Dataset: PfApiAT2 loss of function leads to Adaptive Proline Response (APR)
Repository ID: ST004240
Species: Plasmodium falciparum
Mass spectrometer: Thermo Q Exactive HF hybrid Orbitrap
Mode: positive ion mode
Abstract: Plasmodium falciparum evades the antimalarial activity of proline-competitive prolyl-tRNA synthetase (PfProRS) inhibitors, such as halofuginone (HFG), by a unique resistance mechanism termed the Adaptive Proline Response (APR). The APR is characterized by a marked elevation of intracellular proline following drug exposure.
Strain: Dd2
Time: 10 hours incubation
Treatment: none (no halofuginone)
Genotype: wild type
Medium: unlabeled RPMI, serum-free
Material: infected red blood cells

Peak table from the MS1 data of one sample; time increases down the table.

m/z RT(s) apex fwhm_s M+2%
592.566 113 2.7e5 3 -
625.264 114 4.6e5 8 -
564.534 114 6.9e5 3 -
510.224 114 6.0e5 2 -
546.524 114 5.2e5 3 -
566.550 114 1.1e6 3 -
534.342 114 8.1e5 3 -
568.566 114 6.3e5 3 -
660.352 114 3.7e5 3 -
634.234 114 3.0e5 5 -
269.128 115 1.9e6 7 -
556.441 115 7.4e5 2 -
503.300 115 2.7e5 4 -
155.106 115 2.9e5 7 -
520.326 116 1.6e6 3 -
540.535 116 1.1e6 3 -
536.503 116 1.1e6 3 -
518.493 116 9.4e5 3 -
399.250 116 9.0e5 2 -
633.231 116 7.9e5 5 -
560.500 116 7.2e5 3 -
368.388 116 3.7e5 2 -
267.112 116 3.6e5 3 -
506.492 116 2.8e5 2 -
703.706 116 8.9e5 2 -
484.163 116 2.8e5 6 -
421.367 116 2.8e5 3 -
489.234 116 8.4e5 6 -
492.477 116 6.3e5 3 -
510.488 116 5.2e5 3 -
164.107 116 3.8e5 3 -
388.354 116 2.7e5 3 -
340.356 116 2.4e6 3 -
75.074 116 9.6e5 1 -
352.356 116 4.9e5 2 -
275.258 116 4.6e5 3 -
704.709 117 4.2e5 3 -
511.215 117 3.0e5 3 -
339.323 117 5.6e5 4 -
75.074 117 1.5e6 2 -
409.174 117 1.3e6 3 -
84.584 117 9.4e5 4 -
75.185 117 6.1e5 3 -
245.194 117 5.9e5 3 -
75.073 117 4.4e5 2 -
509.278 117 3.4e5 5 -
84.835 117 2.8e5 4 -
245.174 117 4.0e5 3 -
136.021 117 3.7e5 5 -
254.211 117 3.3e5 4 -
512.503 117 2.6e5 3 -
208.169 118 1.1e6 3 -
191.143 118 6.1e5 4 -
193.159 118 6.0e5 4 -
299.138 118 5.2e5 7 -
724.526 118 4.3e5 3 -
250.177 118 2.9e5 3 -
209.153 118 1.2e6 4 -
673.658 118 8.8e5 3 -
408.307 118 8.3e5 3 -
211.169 118 6.1e5 4 -
376.296 118 3.9e5 3 -
303.304 118 3.6e5 3 -
358.308 118 6.9e5 2 23
388.183 118 5.4e5 2 -
104.107 118 3.1e5 5 -
409.161 118 5.3e5 3 -
173.132 119 4.7e5 3 -
674.662 119 4.5e5 3 -
175.148 119 3.6e5 4 -
312.325 119 2.5e6 2 -
387.179 119 2.5e6 3 -
478.197 119 2.2e6 2 -
647.644 119 1.4e6 3 24
367.335 119 1.4e6 2 -
319.299 119 7.9e5 3 -
542.249 119 7.7e5 2 -
120.056 119 7.5e5 2 -
324.325 119 7.1e5 3 -
404.206 119 6.5e5 2 -
325.118 119 5.8e5 5 -
247.226 119 5.6e5 2 -
392.372 119 4.8e5 2 -
114.092 119 4.8e5 18 -
614.331 119 4.6e5 2 -
163.148 119 4.5e5 4 -
500.179 119 4.2e5 2 -
494.191 119 4.0e5 3 -
217.107 119 3.8e5 5 -
227.164 119 3.8e5 3 -
600.467 119 3.7e5 2 -
237.184 119 3.3e5 12 -
356.278 119 3.3e5 3 -
184.169 119 3.2e5 2 -
235.169 119 2.9e5 7 -
105.070 119 2.9e5 4 -
293.283 119 2.9e5 1 -
170.154 119 2.8e5 5 -
181.158 119 2.7e5 4 -
217.158 119 2.7e5 3 -
566.310 119 2.6e5 2 -
308.294 119 7.5e5 2 -
376.318 120 1.4e6 3 -
192.138 120 1.1e6 3 -
619.612 120 2.7e5 3 -
347.315 120 1.4e6 2 -
364.341 120 1.3e6 3 -
595.254 120 3.2e5 4 -
280.263 121 2.1e6 2 -
256.117 121 9.3e5 3 -
212.201 121 7.1e5 3 -
224.091 121 6.9e5 3 -
350.326 121 4.5e5 4 -
333.299 121 4.3e5 3 -
374.302 121 1.0e6 2 -
627.244 121 5.8e5 6 -
287.139 121 3.7e5 3 -
532.355 121 3.4e5 4 -
308.258 121 3.0e5 3 -
359.159 121 2.8e5 3 -
395.363 121 2.7e5 2 -
249.206 122 1.1e6 2 -
228.232 122 5.5e5 3 -
113.060 122 3.6e5 7 -
100.076 122 3.5e5 6 -
151.096 122 3.3e5 5 -
318.191 122 2.6e5 3 -
336.310 122 2.7e6 2 -
278.247 122 7.5e5 4 -
169.086 122 7.3e5 5 -
605.308 122 4.7e5 2 -
324.274 122 4.4e5 2 -
152.070 122 3.8e5 5 -
285.123 122 3.1e5 5 -
537.535 122 3.0e5 2 -
414.320 122 2.9e5 2 -
99.044 122 2.7e5 7 -
307.247 122 1.3e6 2 -
600.353 122 1.0e6 3 -
227.128 122 3.9e5 5 -
464.430 122 2.9e5 2 -
400.305 122 9.0e5 2 -
291.252 122 4.1e5 2 -
166.086 123 8.4e5 2 -
394.352 123 7.9e5 2 -
366.300 123 7.9e5 3 -
141.091 123 5.9e5 7 -
139.075 123 4.8e5 7 -
225.148 123 4.3e5 4 -
179.106 123 3.9e5 7 -
165.091 123 3.9e5 7 -
195.138 123 3.7e5 7 -
377.323 123 3.4e5 6 -
178.086 123 3.2e5 3 -
283.153 123 2.9e5 6 -
171.101 123 2.8e5 8 -
157.122 123 2.7e5 3 -
123.081 123 1.9e6 6 -
631.275 123 1.7e6 3 -
291.216 123 1.7e6 2 -
183.101 123 1.0e6 6 -
251.164 123 8.5e5 3 -
298.273 123 6.3e5 2 -
233.174 123 4.9e5 2 -
329.149 123 4.3e5 6 -
308.242 123 3.8e5 2 -
382.315 123 3.8e5 2 -
599.249 123 3.7e5 4 -
181.122 123 3.6e5 6 -
371.123 123 3.4e5 2 -
253.179 123 3.3e5 6 -
391.341 123 2.9e5 2 -
363.310 123 1.2e6 2 -
268.227 123 9.6e5 2 -
155.106 123 9.4e5 4 -
250.177 123 9.0e5 2 -
613.264 123 8.3e5 2 -
368.315 123 7.6e5 4 -
408.368 123 6.9e5 2 -
324.289 123 6.8e5 3 -
267.159 123 6.5e5 5 -
200.201 123 6.3e5 2 -
345.144 123 6.3e5 4 -
153.091 123 6.0e5 7 -
645.291 123 5.3e5 2 -
482.228 123 5.2e5 2 -
119.086 123 5.2e5 3 -
496.208 123 5.0e5 2 -
391.149 123 4.2e5 2 -
235.154 123 4.0e5 2 -
419.351 123 4.0e5 3 -
314.305 123 3.6e5 2 -
109.065 123 3.6e5 5 -
450.202 123 3.5e5 2 -
673.285 123 3.0e5 3 -
581.238 123 2.9e5 2 -
181.026 124 2.6e6 2 -
326.305 124 2.5e6 3 -
163.133 124 2.0e6 3 14
380.336 124 1.9e6 2 -
